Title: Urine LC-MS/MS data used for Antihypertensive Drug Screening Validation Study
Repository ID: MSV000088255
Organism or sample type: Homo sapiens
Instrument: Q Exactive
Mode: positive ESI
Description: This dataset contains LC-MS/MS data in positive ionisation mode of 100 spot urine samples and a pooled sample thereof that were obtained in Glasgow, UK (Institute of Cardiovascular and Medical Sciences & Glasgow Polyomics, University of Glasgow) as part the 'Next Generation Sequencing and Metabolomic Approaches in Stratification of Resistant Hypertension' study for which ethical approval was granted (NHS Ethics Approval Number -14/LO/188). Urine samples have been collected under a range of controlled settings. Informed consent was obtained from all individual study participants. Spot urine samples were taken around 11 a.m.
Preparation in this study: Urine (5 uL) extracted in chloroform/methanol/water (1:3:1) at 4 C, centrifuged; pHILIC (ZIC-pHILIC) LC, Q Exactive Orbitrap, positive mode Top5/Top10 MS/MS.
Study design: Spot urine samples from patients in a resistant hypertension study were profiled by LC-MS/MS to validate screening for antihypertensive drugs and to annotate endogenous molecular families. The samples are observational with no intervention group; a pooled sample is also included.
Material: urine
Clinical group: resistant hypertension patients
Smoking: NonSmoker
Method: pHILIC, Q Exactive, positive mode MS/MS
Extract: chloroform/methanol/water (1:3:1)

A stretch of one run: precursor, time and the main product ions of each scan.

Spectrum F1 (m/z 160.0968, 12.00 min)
{"peak_mz": [70.065, 72.081, 81.070, 83.050, 89.991, 98.060, 100.075, 101.060, 106.982, 126.128, 142.087, 160.097], "intensity": [61, 431, 62, 57, 50, 702, 124, 63, 59, 61, 115, 1000]}

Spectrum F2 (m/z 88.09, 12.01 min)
{"peak_mz": [57.045, 70.065, 71.061, 88.087], "intensity": [59, 185, 1000, 699]}

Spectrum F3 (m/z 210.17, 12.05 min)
{"peak_mz": [59.049, 117.091, 128.953, 150.053, 150.065, 168.076], "intensity": [1000, 245, 738, 49, 53, 86]}

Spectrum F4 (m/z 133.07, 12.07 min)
{"peak_mz": [64.927, 73.010, 87.055, 88.021, 88.059, 90.055, 91.021, 91.058, 106.940, 109.948, 115.069, 123.965], "intensity": [141, 46, 30, 88, 44, 577, 22, 1000, 20, 128, 29, 34]}

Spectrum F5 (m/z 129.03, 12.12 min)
{"peak_mz": [56.050, 83.061], "intensity": [120, 1000]}

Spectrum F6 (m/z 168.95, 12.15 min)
{"peak_mz": [62.982, 65.037, 95.060, 100.075, 123.055, 128.954], "intensity": [44, 29, 48, 141, 284, 1000]}

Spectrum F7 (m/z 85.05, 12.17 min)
{"peak_mz": [55.803, 68.025, 76.770, 81.213, 85.051], "intensity": [21, 1000, 29, 24, 600]}

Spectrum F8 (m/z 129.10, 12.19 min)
{"peak_mz": [56.050, 83.061], "intensity": [102, 1000]}

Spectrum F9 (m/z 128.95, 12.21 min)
{"peak_mz": [56.050, 83.061], "intensity": [128, 1000]}

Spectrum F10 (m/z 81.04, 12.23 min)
{"peak_mz": [53.998, 54.034], "intensity": [284, 1000]}

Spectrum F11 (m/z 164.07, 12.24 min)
{"peak_mz": [82.014, 100.024, 118.035, 123.041, 141.051], "intensity": [32, 1000, 628, 135, 116]}

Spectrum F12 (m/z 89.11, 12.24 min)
{"peak_mz": [55.055, 72.045, 72.081], "intensity": [106, 117, 1000]}

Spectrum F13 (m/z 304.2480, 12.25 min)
{"peak_mz": [53.002, 55.055, 69.070, 83.085, 111.116, 199.169], "intensity": [48, 103, 693, 34, 1000, 119]}

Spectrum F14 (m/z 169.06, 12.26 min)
{"peak_mz": [62.982, 94.905, 100.075, 123.056, 128.954, 151.048, 152.032], "intensity": [84, 56, 361, 372, 1000, 314, 127]}

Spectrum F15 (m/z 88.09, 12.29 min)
{"peak_mz": [70.065, 71.061, 88.087], "intensity": [224, 1000, 721]}

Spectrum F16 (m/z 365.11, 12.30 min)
{"peak_mz": [56.979, 161.930, 166.863, 185.043, 203.053, 279.073], "intensity": [43, 51, 45, 301, 1000, 59]}

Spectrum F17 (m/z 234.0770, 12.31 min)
{"peak_mz": [65.036, 69.070, 86.909, 112.073, 144.992, 177.158, 187.883, 200.934, 217.108, 234.076], "intensity": [58, 57, 61, 165, 834, 86, 104, 65, 147, 1000]}

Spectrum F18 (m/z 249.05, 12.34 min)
{"peak_mz": [58.995, 73.942, 88.039, 100.021, 102.934, 116.016, 128.954, 146.027, 162.022, 191.042, 198.963, 203.050, 243.865, 249.053], "intensity": [472, 32, 43, 555, 28, 209, 166, 191, 61, 145, 39, 1000, 34, 39]}

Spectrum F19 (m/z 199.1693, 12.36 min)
{"peak_mz": [53.003, 55.054, 67.054, 69.070, 71.049, 83.085, 111.116, 181.073], "intensity": [96, 160, 20, 1000, 25, 25, 730, 23]}

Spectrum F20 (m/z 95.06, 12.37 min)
{"peak_mz": [53.998, 54.034, 68.050, 95.060], "intensity": [1000, 550, 54, 697]}

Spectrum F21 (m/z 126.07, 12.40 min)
{"peak_mz": [81.045, 86.937, 109.040, 109.076], "intensity": [150, 137, 1000, 315]}

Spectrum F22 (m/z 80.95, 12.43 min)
{"peak_mz": [53.998, 54.034, 80.948], "intensity": [285, 1000, 92]}

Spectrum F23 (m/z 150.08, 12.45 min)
{"peak_mz": [97.116, 122.060, 150.077], "intensity": [60, 98, 1000]}

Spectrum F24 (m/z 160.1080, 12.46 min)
{"peak_mz": [55.055, 56.050, 59.049, 60.056, 63.921, 72.081, 82.011, 82.065, 83.049, 98.060, 100.075, 101.060, 105.928, 160.108], "intensity": [273, 77, 45, 62, 30, 307, 39, 58, 77, 38, 677, 542, 37, 1000]}

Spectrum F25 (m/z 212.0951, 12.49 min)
{"peak_mz": [53.002, 58.065, 59.049, 70.065, 72.081, 88.075, 90.091, 123.011, 164.812, 168.068, 212.096], "intensity": [22, 128, 22, 7, 100, 35, 78, 129, 6, 35, 1000]}

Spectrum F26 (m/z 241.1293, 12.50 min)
{"peak_mz": [83.060, 92.034, 93.044, 95.060, 110.072, 122.072, 152.149, 164.082, 169.150, 170.093, 180.077, 181.108, 224.102, 241.132], "intensity": [249, 31, 76, 36, 1000, 75, 35, 130, 33, 287, 39, 40, 369, 79]}

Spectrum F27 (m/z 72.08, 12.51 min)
{"peak_mz": [55.055, 56.050, 57.058, 62.057, 72.081], "intensity": [271, 10, 133, 9, 1000]}

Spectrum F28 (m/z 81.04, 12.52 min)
{"peak_mz": [53.998, 54.034, 63.961], "intensity": [294, 1000, 38]}

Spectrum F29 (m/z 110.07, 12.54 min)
{"peak_mz": [56.050, 81.045, 83.061, 93.044, 110.072], "intensity": [225, 84, 651, 414, 1000]}

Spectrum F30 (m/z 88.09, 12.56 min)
{"peak_mz": [70.065, 71.061, 88.087], "intensity": [467, 1000, 624]}

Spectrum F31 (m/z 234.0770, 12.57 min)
{"peak_mz": [62.929, 84.023, 91.054, 112.073, 137.059, 144.993, 173.079, 187.883, 210.900, 217.017, 217.108, 220.121, 234.078], "intensity": [387, 42, 73, 112, 55, 611, 71, 1000, 399, 64, 204, 54, 809]}

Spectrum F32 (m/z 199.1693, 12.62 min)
{"peak_mz": [53.002, 55.054, 69.070, 83.085, 111.116], "intensity": [80, 113, 1000, 38, 743]}

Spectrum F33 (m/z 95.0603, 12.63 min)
{"peak_mz": [53.998, 54.034, 68.049, 95.060], "intensity": [1000, 707, 174, 846]}

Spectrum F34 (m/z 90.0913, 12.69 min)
{"peak_mz": [70.065, 72.081, 73.084, 90.091], "intensity": [120, 1000, 36, 500]}

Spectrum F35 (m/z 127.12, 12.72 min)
{"peak_mz": [58.065, 84.040, 84.081, 127.122], "intensity": [113, 34, 1000, 129]}

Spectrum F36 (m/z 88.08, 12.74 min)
{"peak_mz": [60.081, 70.065, 71.061], "intensity": [33, 737, 1000]}

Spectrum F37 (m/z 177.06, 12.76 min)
{"peak_mz": [61.040, 71.068, 74.024, 117.029, 134.057], "intensity": [1000, 43, 205, 71, 92]}

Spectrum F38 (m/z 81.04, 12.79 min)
{"peak_mz": [53.998, 54.034], "intensity": [377, 1000]}

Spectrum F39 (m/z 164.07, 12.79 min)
{"peak_mz": [57.048, 82.014, 83.049, 83.956, 100.024, 118.035, 123.041, 141.051, 146.080, 160.074], "intensity": [27, 65, 36, 32, 1000, 829, 132, 65, 54, 31]}

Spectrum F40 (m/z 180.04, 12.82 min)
{"peak_mz": [56.965, 97.991, 105.033, 116.002, 134.012], "intensity": [1000, 109, 71, 166, 38]}

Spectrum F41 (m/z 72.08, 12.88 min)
{"peak_mz": [55.055, 56.050, 57.058, 72.081], "intensity": [305, 16, 118, 1000]}

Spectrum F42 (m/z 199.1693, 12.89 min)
{"peak_mz": [53.003, 55.055, 57.070, 69.070, 71.049, 83.086, 111.117], "intensity": [91, 121, 23, 1000, 22, 24, 652]}

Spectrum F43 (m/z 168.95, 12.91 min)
{"peak_mz": [50.012, 54.034, 62.982, 100.075, 123.055, 128.953], "intensity": [35, 42, 68, 106, 226, 1000]}

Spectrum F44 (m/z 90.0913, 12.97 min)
{"peak_mz": [56.050, 70.065, 72.081, 73.084, 90.091], "intensity": [21, 121, 1000, 44, 514]}

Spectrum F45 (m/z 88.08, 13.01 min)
{"peak_mz": [60.081, 70.065, 71.061], "intensity": [56, 1000, 422]}

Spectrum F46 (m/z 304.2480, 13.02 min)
{"peak_mz": [53.002, 55.055, 69.070, 83.085, 111.116, 199.168], "intensity": [52, 114, 729, 31, 1000, 119]}

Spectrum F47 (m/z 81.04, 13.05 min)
{"peak_mz": [53.998, 54.034, 78.877], "intensity": [192, 1000, 45]}

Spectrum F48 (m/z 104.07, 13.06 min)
{"peak_mz": [58.066, 62.982, 86.060, 104.070], "intensity": [728, 1000, 102, 79]}

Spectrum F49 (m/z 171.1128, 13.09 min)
{"peak_mz": [55.054, 56.050, 57.057, 58.065, 70.065, 72.045, 83.086, 84.080, 89.071, 108.080, 111.092, 113.108, 125.108, 171.113], "intensity": [67, 26, 94, 22, 24, 175, 25, 82, 72, 112, 194, 25, 1000, 891]}

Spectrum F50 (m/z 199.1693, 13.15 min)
{"peak_mz": [53.002, 55.054, 69.070, 74.096, 83.086, 111.116, 181.071, 199.169], "intensity": [97, 160, 1000, 29, 28, 709, 21, 20]}

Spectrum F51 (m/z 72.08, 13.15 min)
{"peak_mz": [55.055, 56.050, 57.058, 72.081], "intensity": [283, 17, 143, 1000]}

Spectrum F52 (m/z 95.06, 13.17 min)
{"peak_mz": [53.998, 54.034, 68.050, 95.060], "intensity": [1000, 620, 150, 771]}

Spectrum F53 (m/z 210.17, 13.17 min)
{"peak_mz": [59.049, 62.982, 115.871, 117.091, 119.074, 128.954, 141.904, 150.067, 152.007, 167.078, 169.033, 193.143], "intensity": [762, 32, 29, 169, 30, 1000, 27, 39, 41, 28, 31, 58]}

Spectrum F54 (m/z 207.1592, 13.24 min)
{"peak_mz": [53.039, 55.055, 57.070, 89.059, 101.096, 107.071, 124.088, 133.086, 137.863, 151.096, 165.113], "intensity": [48, 106, 313, 1000, 54, 55, 63, 120, 54, 195, 114]}

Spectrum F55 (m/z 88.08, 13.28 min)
{"peak_mz": [60.081, 70.065, 71.049, 71.060], "intensity": [47, 1000, 36, 172]}

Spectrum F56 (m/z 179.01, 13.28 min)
{"peak_mz": [51.913, 96.957, 112.938, 114.968, 126.011, 137.983], "intensity": [55, 1000, 75, 371, 77, 120]}

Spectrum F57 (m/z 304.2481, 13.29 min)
{"peak_mz": [53.002, 55.054, 69.070, 83.085, 111.116, 199.168], "intensity": [53, 114, 689, 26, 1000, 117]}

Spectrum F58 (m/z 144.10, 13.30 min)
{"peak_mz": [58.065, 72.081, 79.054, 81.070, 84.081, 98.096, 109.066, 127.075, 144.103], "intensity": [64, 147, 170, 220, 75, 145, 84, 201, 1000]}

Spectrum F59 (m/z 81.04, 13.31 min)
{"peak_mz": [53.041, 53.998, 54.034], "intensity": [36, 252, 1000]}

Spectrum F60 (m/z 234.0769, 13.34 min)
{"peak_mz": [62.929, 112.072, 121.967, 128.954, 130.109, 144.993, 156.076, 187.883, 188.176, 199.169, 210.900, 212.095, 217.108, 234.076], "intensity": [399, 40, 128, 115, 140, 134, 48, 1000, 49, 148, 508, 382, 42, 184]}

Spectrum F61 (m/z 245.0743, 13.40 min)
{"peak_mz": [65.908, 108.120, 125.106, 136.950, 142.945, 162.929, 175.795, 184.905, 202.077, 212.181, 245.075], "intensity": [42, 51, 110, 92, 60, 101, 46, 55, 57, 59, 1000]}

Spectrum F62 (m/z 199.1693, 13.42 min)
{"peak_mz": [53.003, 55.054, 69.070, 83.086, 111.116], "intensity": [85, 157, 1000, 45, 728]}

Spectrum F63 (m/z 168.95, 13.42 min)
{"peak_mz": [62.982, 100.075, 120.066, 123.055, 128.953], "intensity": [103, 34, 20, 112, 1000]}

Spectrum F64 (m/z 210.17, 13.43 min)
{"peak_mz": [59.049, 59.961, 62.982, 98.946, 117.092, 128.954, 152.007, 168.078, 193.143], "intensity": [642, 22, 64, 26, 134, 1000, 38, 34, 67]}

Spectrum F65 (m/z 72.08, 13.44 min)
{"peak_mz": [55.055, 57.058, 72.081], "intensity": [244, 167, 1000]}

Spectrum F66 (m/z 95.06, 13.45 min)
{"peak_mz": [53.998, 54.034, 54.076, 68.050, 95.060], "intensity": [1000, 483, 36, 91, 753]}

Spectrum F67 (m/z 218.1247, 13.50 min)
{"peak_mz": [56.005, 60.056, 70.065, 77.934, 78.102, 116.071, 130.098, 147.092, 175.119, 201.099, 218.124], "intensity": [28, 185, 1000, 28, 28, 118, 47, 40, 569, 148, 324]}

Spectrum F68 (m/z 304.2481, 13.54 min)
{"peak_mz": [53.002, 55.055, 69.070, 71.049, 83.085, 111.116, 199.168], "intensity": [51, 100, 687, 22, 23, 1000, 108]}

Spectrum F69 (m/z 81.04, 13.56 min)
{"peak_mz": [53.998, 54.034], "intensity": [296, 1000]}

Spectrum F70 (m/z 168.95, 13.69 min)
{"peak_mz": [62.982, 119.952, 123.055, 128.953, 147.106], "intensity": [104, 23, 106, 1000, 21]}

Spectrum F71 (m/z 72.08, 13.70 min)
{"peak_mz": [50.064, 55.055, 56.050, 57.058, 65.958, 72.081], "intensity": [6, 276, 11, 120, 7, 1000]}

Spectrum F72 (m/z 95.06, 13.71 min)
{"peak_mz": [53.998, 54.034, 68.050, 95.060], "intensity": [1000, 492, 189, 906]}

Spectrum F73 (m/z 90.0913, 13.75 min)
{"peak_mz": [57.058, 70.065, 72.081, 73.084, 90.091], "intensity": [44, 101, 1000, 50, 517]}

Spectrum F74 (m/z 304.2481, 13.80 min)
{"peak_mz": [53.003, 55.055, 69.070, 71.049, 83.085, 111.116, 199.168], "intensity": [47, 108, 682, 21, 24, 1000, 122]}

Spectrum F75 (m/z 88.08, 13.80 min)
{"peak_mz": [60.081, 66.880, 70.065, 71.060, 88.076], "intensity": [29, 17, 568, 23, 1000]}

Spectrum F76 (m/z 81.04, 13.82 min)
{"peak_mz": [53.998, 54.034], "intensity": [320, 1000]}

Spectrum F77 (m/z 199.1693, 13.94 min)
{"peak_mz": [53.003, 55.055, 69.070, 83.086, 111.117, 158.155], "intensity": [104, 175, 1000, 33, 677, 26]}

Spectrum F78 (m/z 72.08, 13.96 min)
{"peak_mz": [53.039, 55.055, 56.050, 57.058, 70.104, 72.081], "intensity": [12, 270, 14, 135, 8, 1000]}

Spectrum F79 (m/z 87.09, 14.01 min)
{"peak_mz": [53.039, 58.065, 58.963, 70.065, 87.092], "intensity": [51, 81, 39, 1000, 188]}

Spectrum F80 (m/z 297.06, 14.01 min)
{"peak_mz": [100.024, 117.040, 118.035, 119.019, 128.954, 135.050, 137.029, 140.056, 145.034, 168.051, 184.046, 189.024, 210.025, 230.051], "intensity": [435, 492, 269, 383, 1000, 624, 151, 431, 246, 281, 479, 373, 276, 132]}

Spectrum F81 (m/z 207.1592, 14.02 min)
{"peak_mz": [55.055, 57.070, 73.065, 83.085, 89.060, 101.096, 107.996, 124.087, 133.086, 143.031, 151.098, 165.113], "intensity": [112, 288, 49, 52, 1000, 104, 50, 121, 216, 66, 77, 93]}

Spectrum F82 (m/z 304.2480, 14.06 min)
{"peak_mz": [53.003, 55.054, 69.070, 71.049, 83.086, 111.116, 199.168], "intensity": [49, 105, 747, 27, 21, 1000, 126]}

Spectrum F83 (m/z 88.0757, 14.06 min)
{"peak_mz": [53.039, 70.065, 71.049, 71.061, 88.075], "intensity": [12, 467, 31, 15, 1000]}

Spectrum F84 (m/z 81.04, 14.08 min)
{"peak_mz": [53.998, 54.034, 69.034], "intensity": [332, 1000, 52]}

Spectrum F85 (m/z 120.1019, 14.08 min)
{"peak_mz": [53.002, 56.050, 58.065, 59.049, 71.092, 84.081, 87.019, 97.889, 102.091, 120.101], "intensity": [47, 101, 236, 52, 38, 631, 37, 38, 1000, 500]}

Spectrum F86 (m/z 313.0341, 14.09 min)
{"peak_mz": [56.965, 71.952, 84.959, 98.984, 102.970, 134.996, 143.002, 161.012, 162.991, 177.006, 205.002, 223.012, 248.994, 267.001], "intensity": [1000, 84, 108, 411, 82, 76, 120, 589, 64, 66, 116, 260, 75, 245]}

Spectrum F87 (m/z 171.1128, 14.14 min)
{"peak_mz": [55.054, 57.057, 70.065, 72.045, 83.085, 84.081, 89.071, 98.097, 100.076, 108.080, 111.092, 125.108, 154.087, 171.113], "intensity": [60, 80, 35, 153, 26, 59, 78, 20, 21, 100, 243, 1000, 28, 761]}

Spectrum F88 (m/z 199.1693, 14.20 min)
{"peak_mz": [53.002, 55.055, 69.070, 74.096, 83.086, 111.116], "intensity": [79, 154, 1000, 27, 42, 648]}

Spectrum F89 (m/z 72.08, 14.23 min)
{"peak_mz": [53.039, 55.055, 56.050, 56.059, 57.058, 72.081], "intensity": [6, 308, 14, 7, 169, 1000]}

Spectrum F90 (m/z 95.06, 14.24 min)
{"peak_mz": [53.998, 54.034, 68.050, 95.060], "intensity": [1000, 430, 105, 746]}

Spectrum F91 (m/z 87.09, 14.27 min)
{"peak_mz": [53.039, 58.065, 70.065, 87.092], "intensity": [46, 75, 1000, 194]}
